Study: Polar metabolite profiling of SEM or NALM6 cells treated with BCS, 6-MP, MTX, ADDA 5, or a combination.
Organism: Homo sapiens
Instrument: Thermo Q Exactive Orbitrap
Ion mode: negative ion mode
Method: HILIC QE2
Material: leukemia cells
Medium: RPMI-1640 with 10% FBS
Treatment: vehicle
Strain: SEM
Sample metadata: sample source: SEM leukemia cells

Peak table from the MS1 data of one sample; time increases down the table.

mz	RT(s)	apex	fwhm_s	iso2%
147.031	205	3.0e5	69	-
185.113	205	2.3e5	72	-
113.026	205	2.1e5	44	-
410.932	205	1.9e5	17	-
95.980	205	1.8e5	28	-
322.969	205	1.6e5	9	-
520.012	205	1.6e5	26	-
410.019	205	1.4e5	15	-
135.031	207	1.5e6	13	-
117.021	207	8.7e5	15	-
216.934	207	5.9e5	36	-
76.970	207	5.1e5	114	-
161.010	207	5.1e5	13	-
140.000	207	4.6e5	19	-
94.996	207	3.9e5	13	-
246.990	207	2.9e5	22	-
153.990	207	2.9e5	16	-
309.073	207	2.6e5	24	-
244.946	207	2.6e5	26	-
212.974	207	2.3e5	17	-
257.031	207	2.3e5	17	-
145.016	207	1.9e5	17	-
209.003	207	1.7e5	13	-
404.930	208	1.6e5	20	-
461.908	208	9.8e5	31	-
392.986	208	4.4e5	34	-
140.013	208	3.8e5	15	-
886.858	208	3.8e5	20	-
229.955	208	2.3e5	6	-
172.015	208	2.0e5	10	-
208.986	208	2.0e5	15	-
137.008	208	2.0e5	6	-
427.176	209	2.6e5	12	-
186.005	210	7.8e5	19	-
291.983	210	5.3e5	25	-
552.935	210	3.9e5	14	-
168.998	210	3.1e5	15	-
153.976	210	2.9e5	25	-
182.976	210	2.4e5	20	-
512.062	210	2.0e5	6	-
125.998	210	2.0e5	10	-
140.037	210	2.0e5	6	-
213.982	210	2.0e5	7	-
195.004	210	1.9e5	15	-
254.031	210	1.8e5	7	-
370.930	210	1.7e5	6	-
365.999	210	1.6e5	12	-
253.083	210	1.5e5	4	-
154.016	211	8.1e5	32	-
94.996	211	6.9e5	6	-
876.868	211	4.8e5	16	-
71.014	211	4.8e5	26	-
231.051	211	3.7e5	9	-
221.057	211	1.7e5	9	-
235.122	211	1.5e5	10	-
169.027	211	1.5e5	6	-
584.909	211	1.5e5	11	-
370.036	212	3.5e5	23	-
152.985	212	3.5e5	9	-
166.052	212	2.9e5	17	-
98.991	212	2.3e5	7	-
116.965	212	1.9e5	15	-
267.062	212	1.9e5	14	-
468.017	212	1.5e5	7	-
399.943	212	1.4e5	4	-
106.997	214	4.7e5	6	-
368.975	214	4.1e5	22	-
462.899	214	3.8e5	30	-
177.998	214	3.8e5	17	-
448.920	214	2.8e5	21	-
192.043	214	2.5e5	6	-
286.057	214	2.2e5	13	-
96.999	214	2.1e5	9	-
167.047	214	1.5e5	9	-
426.907	215	1.2e6	36	-
855.890	215	7.2e5	14	-
276.980	215	6.2e5	22	-
426.977	215	4.8e5	20	-
169.015	215	2.9e5	7	-
157.963	215	2.7e5	12	-
409.083	215	2.7e5	23	-
766.543	215	2.6e5	6	-
168.068	215	2.2e5	9	-
888.856	215	1.9e5	12	-
324.976	215	1.9e5	6	-
188.954	215	1.7e5	7	-
369.095	215	1.5e5	4	-
427.910	216	2.1e5	12	-
82.996	217	1.6e6	14	-
168.967	217	1.1e6	38	-
111.058	217	8.5e5	14	-
183.042	217	5.8e5	14	-
81.046	217	5.2e5	75	-
282.008	217	2.9e5	9	-
136.042	217	2.8e5	67	-
258.062	217	2.3e5	13	-
229.036	217	2.3e5	5	-
155.015	217	2.2e5	10	-
241.218	217	1.9e5	4	-
269.031	217	1.9e5	16	-
265.083	217	1.7e5	12	-
237.089	217	1.4e5	4	-
258.977	218	2.9e5	4	-
94.996	218	1.2e6	6	-
87.009	218	9.9e5	14	-
149.999	218	9.5e5	16	-
113.962	218	7.6e5	19	-
153.989	218	6.0e5	6	-
430.940	218	3.8e5	12	-
240.997	218	3.7e5	16	-
426.711	218	3.4e5	8	-
112.014	218	3.0e5	7	-
152.968	218	1.9e5	6	-
73.029	220	1.7e6	12	-
520.964	220	1.7e6	17	-
321.985	220	1.6e6	32	-
854.887	220	1.6e6	22	-
275.988	220	1.0e6	28	-
83.014	220	8.3e5	13	-
427.171	220	5.7e5	9	-
115.005	220	5.7e5	13	-
308.960	220	4.2e5	14	-
106.737	220	4.0e5	20	-
93.046	220	3.8e5	12	-
125.999	220	3.2e5	10	-
394.764	220	3.0e5	7	-
263.955	220	2.9e5	12	-
75.009	220	2.9e5	19	-
522.960	220	2.8e5	10	-
186.966	220	2.4e5	17	-
395.173	221	6.2e5	5	-
257.875	221	3.5e5	7	-
127.973	221	1.8e6	40	-
136.995	221	7.4e5	70	-
80.980	221	5.3e5	19	-
170.981	221	4.2e5	16	-
153.040	221	3.4e5	13	-
185.028	221	3.3e5	13	-
92.998	221	2.7e5	14	-
307.128	221	2.1e5	6	-
258.090	222	9.4e5	8	-
521.967	222	3.6e5	14	-
431.932	222	2.2e5	13	-
290.957	223	7.1e5	26	-
167.959	223	6.0e5	10	-
228.052	223	3.7e5	17	-
131.025	223	3.7e5	12	-
335.947	223	3.1e5	17	-
279.099	223	3.0e5	9	-
172.955	223	2.6e5	10	-
153.990	224	1.0e6	6	-
141.957	224	9.4e5	19	-
260.923	224	6.4e5	30	-
80.980	224	6.1e5	6	-
109.989	224	5.8e5	13	-
126.987	224	5.0e5	12	-
120.010	224	4.1e5	12	-
261.990	224	4.0e5	6	-
233.977	224	2.3e5	6	-
261.958	225	1.8e6	50	-
242.005	225	3.2e5	12	-
307.000	225	3.2e5	6	-
366.970	225	1.0e6	12	-
95.014	225	7.6e5	12	-
125.999	225	6.0e5	7	-
157.963	225	3.7e5	7	-
340.963	225	3.0e5	8	-
258.008	227	3.6e5	9	-
322.980	227	1.7e6	38	-
108.977	227	9.0e5	14	-
144.960	227	8.4e5	20	-
291.950	227	7.9e5	17	-
127.977	227	5.7e5	14	-
231.955	227	5.6e5	8	-
383.951	227	5.2e5	14	-
137.037	227	4.9e5	6	-
233.987	227	4.0e5	5	-
111.992	227	3.9e5	6	-
310.987	227	3.1e5	7	-
426.914	228	8.8e5	28	-
106.997	228	2.2e6	6	-
94.996	228	1.8e6	12	-
226.009	228	1.5e6	11	-
230.947	228	1.2e6	35	-
139.965	228	1.1e6	23	-
257.959	228	9.8e5	7	-
230.995	228	6.5e5	10	-
295.964	228	5.3e5	16	-
395.016	228	5.1e5	6	-
230.963	228	3.8e5	9	-
259.871	228	3.4e5	3	-
92.014	230	1.3e6	32	-
155.964	230	1.2e6	32	-
268.046	230	6.9e5	26	-
183.078	230	6.6e5	25	-
245.972	230	6.5e5	10	-
306.842	230	5.4e5	9	-
293.953	230	4.7e5	16	-
402.968	230	3.6e5	12	-
192.031	231	2.2e6	40	-
257.875	231	2.1e6	4	-
136.991	231	5.1e5	16	-
277.983	231	3.8e5	9	-
395.173	232	1.9e6	7	-
307.127	232	8.7e5	14	-
141.021	233	1.0e6	38	-
812.923	233	9.3e5	7	-
309.993	233	6.7e5	4	-
185.961	234	1.5e6	32	-
153.008	234	1.4e6	58	-
260.094	234	6.2e5	4	-
87.996	234	6.2e5	9	-
129.032	236	1.9e6	22	-
430.929	236	1.4e6	6	-
176.985	236	1.3e6	6	-
416.948	236	1.3e6	4	-
139.965	236	1.2e6	6	-
80.980	236	9.0e5	6	-
275.013	236	6.1e5	13	-
307.004	237	1.7e6	13	-
257.939	237	1.4e6	3	-
258.028	237	1.1e6	7	-
258.008	237	9.8e5	4	-
151.995	237	9.2e5	12	-
108.996	237	7.5e5	14	-
594.980	238	7.9e5	16	-
307.002	238	2.3e6	9	-
108.004	238	1.4e6	4	-
255.063	238	1.2e6	6	-
394.916	238	9.8e5	9	-
259.964	238	6.6e5	9	-
259.094	238	6.1e5	9	-
586.994	238	5.1e5	4	-
824.910	240	1.3e6	35	-
126.987	240	1.3e6	16	-
152.940	240	5.8e5	7	-
170.010	241	1.8e6	6	-
198.015	241	1.0e6	7	-
87.996	241	1.0e6	7	-
258.024	241	9.7e5	3	-
154.997	243	1.7e6	25	-
139.030	243	1.3e6	9	-
109.985	243	9.7e5	9	-
281.078	243	8.9e5	8	-
812.924	244	1.6e6	13	-
168.967	244	9.8e5	12	-
259.966	244	8.2e5	6	-
229.999	246	1.4e6	7	-
201.997	246	9.6e5	9	-
230.976	246	8.8e5	4	-
151.995	247	1.8e6	16	-
140.992	247	1.5e6	13	-
108.004	247	1.2e6	6	-
302.967	247	9.7e5	10	-
291.950	247	6.4e5	6	-
152.984	249	1.9e6	6	-
152.973	249	1.4e6	14	-
257.943	249	1.2e6	12	-
260.092	249	1.1e6	14	-
258.008	250	1.3e6	9	-
155.977	250	2.3e6	43	-
259.971	250	2.2e6	9	-
215.988	250	1.5e6	6	-
257.947	250	1.3e6	12	-
306.845	250	1.1e6	5	-
430.929	251	9.3e5	7	-
168.047	251	2.2e6	27	-
153.989	251	2.1e6	10	-
185.961	251	1.5e6	7	-
139.031	251	1.4e6	13	-
309.993	251	1.1e6	14	-
259.868	251	9.8e5	9	-
823.916	253	2.0e6	36	-
140.052	253	1.1e6	9	-
302.967	253	7.9e5	4	-
307.129	254	1.4e6	21	-
262.983	254	2.2e6	20	-
189.980	254	1.9e6	19	-
134.049	254	1.5e6	7	-
258.031	254	1.4e6	9	-
352.981	254	1.3e6	10	-
259.963	254	1.1e6	7	-
259.873	254	1.1e6	27	-
286.972	254	1.1e6	12	-
259.965	255	1.3e6	16	-
395.016	255	9.3e5	19	-
262.977	256	1.3e6	7	-
586.993	256	8.5e5	7	-
178.988	257	1.6e6	6	-
263.992	257	1.2e6	6	-
108.996	257	1.0e6	6	-
141.986	259	1.7e6	6	-
177.003	259	1.6e6	7	-
108.005	259	1.3e6	9	-
173.027	259	1.2e6	12	-
258.031	259	1.1e6	4	-
80.980	259	1.1e6	10	-
310.986	259	8.8e5	10	-
140.991	260	2.0e6	16	-
192.031	260	1.0e6	6	-
277.983	260	8.3e5	7	-
395.008	261	1.4e6	9	-
364.992	261	1.0e6	6	-
812.923	262	1.6e6	6	-
242.005	262	1.3e6	4	-
88.107	262	1.2e6	7	-
321.985	262	9.8e5	10	-
307.131	263	1.5e6	12	-
215.988	263	2.3e6	19	-
259.966	263	1.6e6	7	-
352.981	263	1.6e6	5	-
263.972	263	1.4e6	10	-
259.868	263	1.3e6	14	-
257.936	264	1.9e6	16	-
257.943	264	1.7e6	7	-
172.020	264	1.4e6	10	-
92.014	264	1.4e6	12	-
302.966	264	1.1e6	6	-
205.983	264	1.0e6	6	-
258.186	266	5.7e5	22	-
128.965	266	2.1e6	6	-
176.019	266	1.5e6	7	-
260.090	266	1.4e6	13	-
259.095	266	1.4e6	9	-
307.000	267	2.2e6	16	-
307.127	267	1.7e6	8	-
259.094	267	1.2e6	9	-
257.947	267	1.7e6	7	-
260.095	267	1.6e6	16	-
230.996	267	1.4e6	10	-
289.983	267	1.4e6	6	-
258.874	267	1.3e6	22	-
175.977	269	1.6e6	9	-
286.972	269	1.4e6	7	-
88.107	269	1.3e6	7	-
259.966	270	1.0e6	4	-
244.007	270	1.0e6	17	-
258.030	270	2.1e6	14	-
80.980	270	1.2e6	7	-
229.975	272	2.3e6	6	-
307.129	272	2.2e6	10	-
306.839	272	1.4e6	4	-
261.990	273	2.0e6	30	-
258.020	275	2.0e6	7	-
275.013	275	1.3e6	15	-
229.999	277	2.1e6	7	-
257.934	277	1.6e6	7	-
263.972	277	1.5e6	4	-
230.976	277	1.4e6	7	-
259.095	279	1.3e6	4	-
242.005	279	1.7e6	17	-
230.996	279	1.3e6	5	-
178.988	280	1.9e6	7	-
258.876	280	1.6e6	7	-
76.748	280	1.5e6	48	-
272.002	280	1.4e6	6	-
217.983	280	1.3e6	9	-
286.972	281	5.2e5	7	-
244.008	283	1.7e6	6	-
108.005	283	1.6e6	25	-
139.031	285	1.9e6	30	-
156.960	285	1.7e6	7	-
138.944	286	2.2e6	52	-
78.906	286	1.4e6	6	-
88.106	288	1.9e6	29	-
289.983	288	1.4e6	9	-
140.052	289	2.0e6	10	-
263.972	289	1.6e6	9	-
381.982	289	1.3e6	9	-
306.952	289	1.0e6	4	-
229.975	290	2.3e6	7	-
394.916	290	2.2e6	11	-
258.029	290	1.8e6	7	-
259.003	290	1.6e6	3	-
309.993	290	1.5e6	6	-
257.935	292	2.2e6	13	-
394.878	292	1.5e6	7	-
260.090	292	1.4e6	12	-
230.080	292	1.3e6	3	-
261.221	293	1.1e6	69	-
395.046	293	1.7e6	10	-
260.095	293	1.7e6	14	-
197.007	293	1.6e6	6	-
259.966	293	1.6e6	3	-
259.096	293	1.6e6	29	-
173.027	293	1.4e6	6	-
230.996	293	1.3e6	17	-
242.005	295	1.8e6	9	-
395.015	296	2.2e6	13	-
176.019	296	2.1e6	10	-
396.179	296	1.4e6	16	-
289.954	296	1.4e6	4	-
261.989	298	2.2e6	9	-
262.983	298	2.2e6	12	-
154.049	298	1.7e6	23	-
309.993	298	1.5e6	4	-
288.974	298	9.8e5	7	-
399.960	299	9.6e5	9	-
258.186	300	7.0e5	10	-
305.979	301	2.2e6	16	-
